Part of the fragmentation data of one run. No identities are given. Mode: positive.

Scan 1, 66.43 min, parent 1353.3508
325.201 (179), 326.083 (169), 341.088 (724), 342.065 (341), 355.097 (733), 356.135 (230), 371.234 (573), 372.216 (331), 415.127 (157), 429.149 (644), 430.246 (210), 445.174 (1000), 446.204 (527), 1295.424 (188)

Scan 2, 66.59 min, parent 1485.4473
429.041 (905), 503.136 (427), 1199.896 (1000), 1411.022 (222)

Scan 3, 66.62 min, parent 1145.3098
163.060 (36), 223.064 (71), 237.079 (1000), 238.080 (236), 239.076 (128), 311.098 (48), 355.068 (30)

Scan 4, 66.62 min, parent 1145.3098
236.981 (1000), 237.950 (306), 239.098 (202), 281.003 (178), 310.998 (306), 341.057 (138), 355.035 (311), 357.061 (126), 371.189 (127), 429.085 (204), 430.078 (98), 445.102 (157), 683.234 (93), 1114.443 (100)

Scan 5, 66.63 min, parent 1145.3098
237.017 (1000), 238.036 (225), 281.053 (136), 311.101 (316), 341.089 (142), 355.087 (227), 356.147 (160), 371.222 (190), 385.159 (139), 429.118 (300), 430.099 (150), 503.172 (148), 608.204 (260), 756.180 (128)

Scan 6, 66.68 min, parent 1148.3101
149.044 (35), 163.060 (37), 223.064 (105), 225.059 (32), 237.079 (1000), 238.080 (324), 239.076 (327), 240.078 (46), 311.102 (31)

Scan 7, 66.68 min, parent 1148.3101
237.012 (1000), 238.120 (489), 239.087 (553), 281.085 (163), 311.088 (445), 312.169 (247), 313.146 (178), 355.125 (203), 356.137 (216), 357.137 (241), 373.180 (194), 386.226 (183), 429.180 (211), 505.252 (162)

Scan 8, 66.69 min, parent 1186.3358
802.952 (387), 837.902 (801), 838.974 (361), 962.929 (342), 1003.911 (318), 1007.322 (339), 1043.966 (346), 1072.461 (308), 1109.077 (366), 1125.131 (553), 1138.835 (388), 1152.142 (313), 1169.161 (1000), 1170.062 (646)

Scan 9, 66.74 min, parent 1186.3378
691.817 (251), 837.761 (414), 838.663 (276), 849.807 (239), 850.716 (264), 1046.020 (258), 1077.225 (226), 1112.237 (286), 1125.660 (357), 1126.288 (292), 1150.744 (250), 1164.470 (223), 1168.610 (640), 1169.242 (1000)

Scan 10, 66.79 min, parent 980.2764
149.045 (975), 221.084 (1000), 225.043 (708), 239.095 (422), 281.051 (919), 285.009 (406), 299.062 (990), 300.062 (357), 341.018 (649), 355.070 (816), 356.070 (531), 359.028 (897), 360.029 (368), 415.037 (341)

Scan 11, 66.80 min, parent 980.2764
149.045 (820), 167.055 (149), 221.084 (853), 225.043 (614), 239.095 (354), 281.051 (757), 285.010 (386), 299.062 (1000), 341.018 (669), 344.976 (198), 355.070 (939), 359.029 (955), 415.037 (446), 429.089 (226)

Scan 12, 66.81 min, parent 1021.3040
417.383 (524), 630.614 (405), 643.701 (419), 659.888 (371), 708.698 (717), 800.047 (380), 856.157 (331), 863.131 (390), 933.881 (378), 945.628 (1000), 965.047 (699), 978.123 (265), 1003.377 (689), 1004.051 (586)

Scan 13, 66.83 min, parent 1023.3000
344.050 (524), 440.308 (128), 551.493 (184), 605.949 (364), 681.613 (468), 739.950 (316), 741.549 (296), 802.552 (272), 839.919 (166), 881.724 (102), 938.633 (176), 981.735 (570), 1004.704 (1000), 1006.103 (202)

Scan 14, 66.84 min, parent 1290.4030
975.004 (561), 984.148 (605), 1006.139 (394), 1008.456 (438), 1078.248 (101), 1150.306 (271), 1171.307 (349), 1232.492 (297), 1243.398 (233), 1256.409 (378), 1273.517 (1000), 1274.333 (787)

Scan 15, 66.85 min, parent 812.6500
184.011 (222), 197.002 (93), 208.019 (43), 474.449 (38), 627.633 (1000), 629.728 (50), 671.757 (67), 725.656 (75), 752.676 (55), 753.589 (317), 754.593 (99), 793.913 (52), 794.795 (138), 795.696 (540)

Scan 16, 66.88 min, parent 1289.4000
426.262 (348), 701.569 (466), 997.700 (385), 1057.116 (247), 1141.883 (107), 1177.995 (690), 1201.246 (660), 1228.387 (641), 1229.228 (128), 1245.126 (1000), 1253.390 (471), 1271.243 (300), 1272.468 (516)

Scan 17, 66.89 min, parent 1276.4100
503.310 (122), 968.938 (144), 993.987 (194), 1130.395 (119), 1188.279 (288), 1189.462 (224), 1198.312 (130), 1199.353 (1000), 1213.326 (128), 1220.078 (104), 1241.244 (205), 1244.490 (238), 1258.188 (307), 1258.939 (149)

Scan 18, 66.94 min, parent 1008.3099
353.403 (233), 355.104 (296), 359.051 (287), 395.255 (192), 429.098 (1000), 503.144 (706), 561.580 (232), 627.349 (285), 950.164 (475), 952.818 (254), 961.909 (263), 979.577 (195), 990.111 (470), 991.068 (322)

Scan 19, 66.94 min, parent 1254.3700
1204.545 (155), 1205.361 (1000)

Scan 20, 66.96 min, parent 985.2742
149.045 (1000), 221.084 (728), 223.081 (343), 225.043 (404), 281.051 (449), 283.048 (373), 299.062 (476), 300.062 (404), 301.059 (563), 343.015 (431), 357.068 (544), 360.029 (388), 361.026 (569), 362.026 (397)

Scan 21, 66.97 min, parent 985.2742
281.025 (660), 282.016 (507), 283.001 (743), 284.012 (378), 343.007 (395), 357.059 (521), 430.107 (661), 431.113 (1000), 432.078 (856), 433.104 (492), 505.152 (635), 506.132 (854), 507.092 (445), 968.310 (348)

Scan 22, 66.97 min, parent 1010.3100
399.011 (241), 504.171 (272), 599.426 (152), 727.382 (215), 733.494 (171), 808.712 (194), 867.896 (148), 880.015 (315), 902.808 (172), 908.964 (138), 963.983 (212), 992.211 (1000), 993.096 (221), 993.850 (230)

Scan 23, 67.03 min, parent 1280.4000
460.279 (74), 703.731 (97), 1045.323 (105), 1049.683 (91), 1051.239 (85), 1145.914 (92), 1178.319 (131), 1190.078 (87), 1203.398 (1000), 1220.329 (96), 1221.150 (95), 1221.985 (94), 1245.195 (89), 1262.238 (460)

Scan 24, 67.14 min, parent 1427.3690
358.243 (58), 577.815 (188), 818.733 (113), 851.585 (1000), 898.817 (106), 993.887 (93), 1091.102 (51), 1305.076 (256)

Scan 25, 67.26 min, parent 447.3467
85.101 (185), 99.065 (140), 141.040 (633), 148.999 (44), 289.040 (1000), 307.128 (292), 430.995 (49)

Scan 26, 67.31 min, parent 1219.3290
281.132 (385), 311.114 (774), 355.120 (592), 371.273 (546), 385.061 (538), 386.248 (431), 429.102 (1000), 430.170 (376), 430.989 (437), 459.100 (677), 607.286 (328), 757.284 (503), 904.151 (442), 1187.261 (455)

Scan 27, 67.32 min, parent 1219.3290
311.155 (1000), 341.180 (555), 355.059 (919), 356.160 (425), 371.173 (503), 429.178 (476), 459.233 (477), 533.363 (348), 607.304 (467), 608.331 (364), 682.235 (326), 830.310 (473), 904.326 (380), 1200.790 (318)

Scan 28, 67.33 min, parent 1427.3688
355.022 (375), 369.953 (390), 444.994 (1000), 457.333 (232), 725.730 (840), 817.170 (297), 851.635 (258), 1153.220 (257), 1295.309 (325), 1307.668 (456), 1325.941 (287), 1331.584 (432), 1353.418 (437), 1409.345 (375)

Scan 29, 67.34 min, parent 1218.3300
280.983 (365), 311.119 (865), 340.968 (517), 355.058 (1000), 371.123 (467), 385.174 (370), 428.980 (915), 445.083 (328), 459.190 (544), 503.204 (395), 533.112 (325), 755.250 (442), 829.166 (354), 903.183 (388)

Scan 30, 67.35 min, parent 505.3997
221.109 (100), 281.019 (883), 281.998 (551), 282.987 (941), 343.123 (103), 415.108 (109), 417.006 (393), 418.020 (108), 446.798 (103), 447.453 (126), 460.348 (138), 487.474 (1000), 488.494 (171), 489.191 (119)

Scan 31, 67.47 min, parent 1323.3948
149.044 (83), 163.060 (59), 221.083 (49), 223.063 (77), 225.043 (43), 237.079 (1000), 238.080 (154), 248.262 (35), 311.098 (102), 355.070 (39), 659.255 (36), 1157.821 (62), 1235.700 (72), 1297.549 (177)

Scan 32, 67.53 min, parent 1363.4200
794.601 (242), 981.032 (463), 998.874 (748), 1122.056 (607), 1159.759 (387), 1179.898 (808), 1181.472 (465), 1291.310 (649), 1333.695 (1000), 1345.433 (898), 1347.541 (278)

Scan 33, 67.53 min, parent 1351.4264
503.238 (69), 698.180 (97), 837.726 (82), 867.868 (72), 935.122 (68), 983.881 (185), 1051.465 (158), 1052.495 (101), 1053.395 (154), 1131.990 (95), 1265.309 (72), 1274.277 (122), 1275.504 (1000), 1303.533 (106)

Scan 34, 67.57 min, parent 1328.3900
1278.467 (139), 1279.365 (1000)

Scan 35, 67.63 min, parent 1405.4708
781.708 (115), 825.522 (132), 856.078 (65), 1053.130 (87), 1157.267 (57), 1270.055 (13), 1331.458 (59), 1345.631 (89), 1387.310 (53), 1405.457 (1000)

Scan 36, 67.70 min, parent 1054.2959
149.045 (791), 221.084 (895), 225.042 (584), 239.095 (365), 281.051 (662), 285.009 (438), 299.061 (850), 300.062 (320), 341.018 (349), 355.070 (1000), 356.070 (524), 359.028 (544), 360.028 (308), 415.038 (227)

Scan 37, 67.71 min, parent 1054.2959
149.045 (560), 221.084 (712), 225.043 (472), 239.095 (281), 281.051 (586), 285.010 (368), 299.062 (688), 341.018 (356), 344.976 (146), 355.070 (1000), 359.028 (533), 400.985 (117), 415.036 (309), 429.089 (127)

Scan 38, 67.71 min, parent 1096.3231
624.626 (435), 675.241 (408), 769.886 (453), 814.482 (427), 838.896 (437), 841.718 (439), 895.066 (384), 935.050 (324), 1012.482 (310), 1037.104 (532), 1039.929 (445), 1060.993 (353), 1079.013 (891), 1079.899 (1000)

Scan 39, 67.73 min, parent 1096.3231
489.571 (387), 624.684 (604), 782.867 (942), 810.631 (312), 889.835 (591), 975.136 (423), 979.922 (166), 1009.126 (376), 1033.875 (341), 1037.043 (945), 1037.810 (206), 1061.194 (202), 1078.298 (902), 1079.163 (1000)

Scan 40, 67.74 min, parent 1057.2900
149.045 (1000), 221.084 (701), 225.043 (570), 239.095 (416), 281.051 (572), 285.009 (347), 299.062 (808), 300.061 (328), 341.017 (295), 355.069 (692), 356.070 (619), 357.068 (409), 359.027 (283), 361.027 (278)

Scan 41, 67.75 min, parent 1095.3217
390.461 (245), 795.233 (194), 853.156 (169), 948.336 (264), 955.987 (160), 976.801 (202), 994.234 (154), 995.095 (168), 998.880 (206), 1021.087 (164), 1036.078 (337), 1036.731 (156), 1077.562 (866), 1078.285 (1000)

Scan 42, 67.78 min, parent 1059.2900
149.045 (1000), 221.084 (872), 223.081 (449), 225.043 (616), 239.095 (402), 281.050 (459), 283.048 (462), 299.061 (516), 300.062 (426), 355.069 (593), 356.070 (684), 357.067 (704), 358.068 (508), 361.026 (418)

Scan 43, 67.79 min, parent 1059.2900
281.031 (431), 282.022 (349), 283.015 (442), 355.062 (679), 356.059 (678), 357.059 (1000), 358.153 (575), 359.074 (323), 430.161 (267), 431.150 (494), 432.092 (398), 505.134 (348), 506.233 (344), 1059.303 (555)

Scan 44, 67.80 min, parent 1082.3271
281.150 (292), 352.287 (295), 355.244 (217), 565.606 (248), 714.522 (229), 868.824 (219), 873.100 (303), 995.680 (237), 1024.575 (352), 1038.431 (212), 1047.296 (288), 1048.103 (348), 1065.201 (1000), 1066.107 (461)

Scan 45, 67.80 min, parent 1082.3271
266.921 (291), 298.867 (408), 341.407 (325), 354.907 (814), 503.052 (504), 696.262 (359), 725.359 (297), 809.857 (414), 994.083 (765), 1007.676 (462), 1020.242 (611), 1021.979 (781), 1064.116 (1000), 1065.347 (919)

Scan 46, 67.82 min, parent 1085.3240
356.936 (246), 547.169 (237), 577.119 (216), 590.772 (248), 838.910 (306), 844.673 (257), 855.916 (264), 910.869 (333), 938.534 (217), 949.761 (445), 1038.165 (382), 1040.368 (316), 1049.167 (282), 1067.527 (1000)

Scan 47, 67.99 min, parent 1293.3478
95.019 (49), 223.064 (115), 237.079 (1000), 238.080 (172), 238.823 (43), 252.876 (43), 301.833 (42), 397.754 (51), 495.718 (42), 1018.584 (46), 1178.842 (44), 1184.822 (48), 1260.954 (45), 1269.841 (52)

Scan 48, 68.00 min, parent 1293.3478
311.131 (426), 313.131 (354), 355.108 (678), 429.089 (744), 430.137 (359), 445.275 (519), 533.330 (305), 534.400 (364), 756.990 (312), 829.594 (353), 905.294 (394), 979.414 (1000), 1262.495 (344), 1276.478 (336)

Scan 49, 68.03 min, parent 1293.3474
139.010 (54), 187.092 (52), 208.189 (48), 232.051 (53), 237.079 (1000), 238.079 (120), 299.067 (54), 314.757 (53), 479.183 (60), 603.441 (51), 886.156 (57), 1081.756 (63), 1155.986 (57), 1244.280 (67)

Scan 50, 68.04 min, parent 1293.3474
311.137 (779), 312.117 (460), 341.085 (581), 355.085 (1000), 429.161 (584), 430.125 (388), 446.219 (419), 504.293 (457), 608.208 (380), 756.283 (616), 904.350 (525), 978.366 (694), 1260.347 (368), 1261.296 (487)

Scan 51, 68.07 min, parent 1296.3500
311.179 (1000), 312.088 (691), 313.162 (766), 342.043 (428), 355.239 (593), 356.106 (606), 429.119 (418), 430.102 (439), 609.427 (502), 758.288 (413), 981.197 (491), 1263.613 (484), 1264.492 (740), 1278.119 (645)

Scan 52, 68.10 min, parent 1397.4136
311.159 (62), 798.720 (95), 1126.142 (93), 1136.259 (37), 1200.655 (70), 1338.572 (51), 1347.835 (74), 1348.876 (257), 1349.523 (1000)

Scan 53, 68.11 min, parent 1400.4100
433.035 (42), 609.329 (87), 833.238 (87), 980.277 (56), 1127.372 (57), 1159.936 (135), 1329.330 (84), 1351.359 (1000), 1352.068 (102)

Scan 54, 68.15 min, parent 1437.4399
808.652 (414), 810.642 (306), 886.828 (150), 1123.182 (314), 1258.785 (328), 1335.085 (1000), 1375.270 (935), 1419.261 (887)

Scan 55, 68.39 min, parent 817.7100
183.996 (1000), 184.975 (174), 186.020 (39), 798.787 (76), 799.814 (163)

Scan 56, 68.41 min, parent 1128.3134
149.045 (793), 221.084 (1000), 225.043 (660), 239.094 (458), 281.051 (622), 285.010 (411), 299.062 (738), 300.061 (211), 341.018 (508), 355.069 (957), 356.070 (433), 359.029 (888), 360.029 (326), 415.038 (205)

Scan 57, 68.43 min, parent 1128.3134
149.045 (679), 221.084 (886), 225.043 (617), 239.095 (437), 281.051 (576), 285.010 (387), 299.062 (744), 341.018 (522), 344.976 (159), 355.070 (1000), 359.029 (762), 400.984 (150), 415.037 (273), 429.089 (185)

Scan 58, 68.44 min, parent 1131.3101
149.045 (965), 221.084 (1000), 225.043 (778), 239.095 (348), 281.051 (568), 285.009 (467), 299.062 (712), 300.062 (356), 341.017 (458), 355.070 (866), 356.070 (505), 357.068 (348), 359.028 (654), 360.029 (432)

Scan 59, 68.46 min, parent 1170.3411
457.442 (162), 536.522 (172), 825.685 (214), 919.676 (515), 945.726 (180), 962.627 (182), 1009.773 (186), 1028.076 (197), 1051.711 (290), 1085.440 (174), 1118.081 (471), 1136.085 (391), 1153.098 (433), 1154.001 (1000)

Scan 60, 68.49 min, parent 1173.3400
429.161 (776), 446.071 (485), 654.229 (611), 837.845 (547), 855.624 (691), 923.944 (530), 1056.047 (544), 1082.118 (479), 1092.412 (478), 1107.675 (509), 1109.897 (1000), 1114.994 (514), 1128.079 (679), 1154.667 (697)

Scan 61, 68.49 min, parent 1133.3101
149.045 (1000), 221.084 (969), 222.084 (426), 223.081 (431), 225.043 (721), 239.095 (481), 281.051 (456), 299.062 (558), 343.016 (426), 355.070 (571), 356.071 (540), 357.068 (684), 359.029 (432), 361.027 (559)

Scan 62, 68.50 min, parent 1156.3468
355.128 (420), 805.880 (332), 871.801 (383), 969.074 (376), 1085.736 (331), 1094.276 (392), 1096.377 (442), 1097.632 (818), 1110.774 (333), 1111.967 (446), 1113.109 (376), 1122.052 (543), 1139.217 (813), 1140.254 (1000)

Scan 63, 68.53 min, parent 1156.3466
355.101 (458), 429.123 (1000), 956.120 (397), 1024.086 (299), 1039.344 (258), 1091.013 (435), 1096.067 (355), 1102.828 (274), 1110.672 (267), 1113.063 (279), 1120.456 (370), 1121.078 (237), 1138.264 (857), 1139.247 (320)

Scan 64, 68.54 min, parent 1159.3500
266.920 (217), 354.983 (226), 430.057 (404), 431.004 (352), 506.573 (249), 509.242 (206), 549.394 (391), 583.596 (205), 705.361 (219), 931.138 (326), 1043.155 (287), 1114.255 (433), 1141.261 (1000), 1142.292 (456)

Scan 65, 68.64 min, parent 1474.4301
599.588 (31), 600.803 (92), 873.654 (68), 874.678 (49), 875.495 (43), 1169.586 (34), 1191.783 (104), 1202.598 (32), 1423.745 (188), 1425.433 (1000), 1426.601 (51), 1456.264 (82)

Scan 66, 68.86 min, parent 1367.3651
355.148 (297), 535.345 (722), 831.562 (623), 994.398 (1000), 1074.138 (408), 1113.376 (435), 1178.389 (643), 1229.916 (131), 1264.581 (969), 1268.531 (412), 1320.296 (530), 1339.124 (239), 1350.715 (833), 1351.587 (713)

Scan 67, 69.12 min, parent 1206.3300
281.068 (564), 282.026 (384), 341.047 (368), 355.000 (803), 356.161 (521), 357.117 (595), 429.081 (891), 430.186 (672), 431.094 (1000), 432.151 (464), 503.165 (448), 504.276 (370), 505.261 (614), 506.190 (364)

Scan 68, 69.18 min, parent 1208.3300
281.048 (363), 282.086 (392), 283.079 (413), 343.070 (313), 356.045 (471), 357.056 (714), 429.119 (429), 430.108 (433), 431.105 (1000), 432.205 (640), 433.091 (520), 505.096 (448), 506.137 (469), 507.197 (434)

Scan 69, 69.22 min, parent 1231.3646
357.094 (240), 373.347 (710), 397.218 (427), 591.482 (562), 754.587 (498), 927.693 (562), 958.701 (661), 976.154 (847), 980.733 (385), 984.873 (229), 1075.635 (978), 1160.328 (1000), 1187.426 (588), 1214.011 (984)

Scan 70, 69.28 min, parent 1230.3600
382.259 (320), 429.177 (290), 503.180 (246), 610.658 (372), 813.364 (357), 865.254 (264), 984.074 (502), 991.365 (226), 1010.175 (297), 1057.694 (387), 1062.955 (365), 1082.100 (297), 1212.191 (1000), 1214.481 (277)

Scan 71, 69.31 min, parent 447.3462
85.117 (175), 99.076 (135), 141.046 (632), 148.913 (44), 289.072 (1000), 307.128 (304)

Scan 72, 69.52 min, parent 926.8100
602.609 (159), 603.630 (302), 604.593 (345), 605.647 (212), 606.686 (74), 623.635 (78), 625.614 (77), 626.648 (65), 627.631 (176), 628.618 (95), 645.621 (103), 647.576 (63), 908.886 (198), 909.824 (1000)

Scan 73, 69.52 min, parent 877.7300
575.589 (108), 577.609 (37), 578.581 (36), 595.556 (354), 597.572 (1000), 598.530 (64), 599.638 (61), 601.598 (49), 621.549 (541), 622.517 (40), 623.567 (400), 859.834 (81), 860.837 (82)

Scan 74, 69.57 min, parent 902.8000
599.587 (87), 600.588 (80), 601.588 (186), 602.556 (234), 603.631 (285), 604.564 (244), 605.636 (171), 621.546 (358), 623.582 (474), 645.582 (158), 646.621 (138), 867.950 (68), 884.814 (95), 885.834 (1000)

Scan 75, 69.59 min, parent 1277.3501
281.060 (461), 325.051 (168), 341.030 (403), 343.015 (160), 355.119 (1000), 356.083 (342), 357.154 (253), 429.136 (922), 430.182 (442), 431.155 (279), 503.129 (391), 504.174 (245), 505.143 (295), 1245.250 (221)

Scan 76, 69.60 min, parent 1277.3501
266.927 (125), 281.012 (321), 282.017 (134), 327.010 (89), 341.009 (342), 342.043 (111), 355.008 (1000), 356.029 (454), 429.073 (820), 430.033 (449), 503.125 (513), 504.110 (308), 1244.328 (112), 1260.292 (92)

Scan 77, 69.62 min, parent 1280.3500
281.018 (785), 282.078 (370), 283.073 (426), 341.022 (481), 355.028 (1000), 356.023 (691), 357.130 (874), 429.060 (789), 430.080 (550), 431.076 (703), 503.174 (472), 504.088 (378), 505.136 (556), 506.209 (313)

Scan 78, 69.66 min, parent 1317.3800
766.775 (255), 769.871 (445), 862.733 (280), 1035.915 (313), 1089.113 (269), 1109.320 (458), 1240.184 (328), 1255.495 (271), 1257.218 (296), 1271.352 (562), 1272.313 (325), 1299.260 (1000), 1300.026 (380), 1300.927 (912)

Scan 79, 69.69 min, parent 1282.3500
283.049 (291), 355.072 (414), 356.018 (484), 357.170 (1000), 358.022 (422), 429.072 (436), 430.092 (354), 431.098 (756), 432.109 (368), 433.038 (492), 504.264 (309), 505.141 (541), 506.185 (575), 1282.333 (879)

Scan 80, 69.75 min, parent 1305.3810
341.102 (456), 503.189 (529), 608.355 (338), 898.029 (513), 968.718 (788), 1017.751 (650), 1024.083 (371), 1049.265 (302), 1066.149 (348), 1166.114 (1000), 1245.404 (549), 1260.408 (779), 1274.179 (490), 1287.416 (956)

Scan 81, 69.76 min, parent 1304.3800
354.995 (522), 497.346 (257), 502.996 (271), 810.819 (321), 1021.815 (301), 1115.320 (254), 1136.323 (453), 1146.099 (251), 1207.074 (247), 1259.127 (252), 1268.179 (255), 1269.583 (567), 1286.339 (1000), 1287.292 (418)

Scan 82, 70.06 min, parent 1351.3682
149.045 (935), 221.084 (1000), 225.043 (820), 239.094 (443), 281.051 (655), 285.010 (440), 299.062 (666), 300.062 (168), 341.017 (524), 355.069 (755), 356.070 (248), 359.028 (722), 360.030 (188), 415.038 (182)

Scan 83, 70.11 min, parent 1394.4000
648.598 (102), 840.051 (192), 1203.804 (54), 1222.564 (134), 1349.996 (86), 1376.538 (315), 1394.411 (1000)

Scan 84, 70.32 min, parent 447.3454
99.115 (158), 141.088 (693), 148.980 (53), 289.083 (1000), 307.168 (282), 431.054 (42)

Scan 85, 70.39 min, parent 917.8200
577.659 (96), 601.602 (202), 602.623 (274), 603.589 (241), 604.555 (288), 617.555 (479), 618.575 (1000), 619.567 (254), 620.562 (300), 635.726 (101), 857.798 (119), 882.885 (574), 899.687 (289), 900.840 (946)

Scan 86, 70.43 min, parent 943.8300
601.520 (41), 602.617 (70), 611.603 (31), 616.557 (31), 645.611 (28), 661.653 (71), 673.564 (89), 687.657 (57), 773.633 (32), 885.080 (28), 908.923 (30), 925.860 (200), 926.971 (94), 943.817 (1000)

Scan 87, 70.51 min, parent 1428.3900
325.015 (273), 355.110 (183), 357.229 (246), 361.019 (122), 429.119 (1000), 430.203 (803), 431.107 (302), 433.173 (306), 503.211 (136), 504.037 (93), 506.115 (182), 822.791 (180), 1147.199 (98), 1188.930 (198)

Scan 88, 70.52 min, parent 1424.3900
325.037 (212), 326.961 (140), 341.114 (128), 355.137 (1000), 358.869 (70), 401.109 (68), 415.148 (214), 429.268 (595), 443.364 (68), 503.284 (593), 577.253 (214), 1365.516 (122), 1406.281 (58), 1407.318 (45)

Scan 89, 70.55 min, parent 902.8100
578.555 (62), 579.559 (63), 600.552 (84), 601.601 (234), 602.592 (458), 603.573 (559), 604.599 (259), 605.577 (280), 606.597 (42), 628.595 (98), 629.582 (123), 867.831 (107), 885.112 (117), 885.850 (1000)

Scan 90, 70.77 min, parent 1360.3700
892.195 (205), 1052.251 (181), 1057.218 (209), 1157.711 (113), 1213.342 (148), 1342.531 (1000)

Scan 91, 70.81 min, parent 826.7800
551.604 (274), 552.604 (887), 553.576 (1000), 554.556 (31), 581.614 (31)

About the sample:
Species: Mus musculus
Mass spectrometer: LTQ Orbitrap Velos
Preparation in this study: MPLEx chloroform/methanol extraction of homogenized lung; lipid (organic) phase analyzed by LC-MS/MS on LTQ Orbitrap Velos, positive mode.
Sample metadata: method: lipidomics LC-MS/MS positive mode, LTQ Orbitrap Velos; material: lung; time: 4 days
Data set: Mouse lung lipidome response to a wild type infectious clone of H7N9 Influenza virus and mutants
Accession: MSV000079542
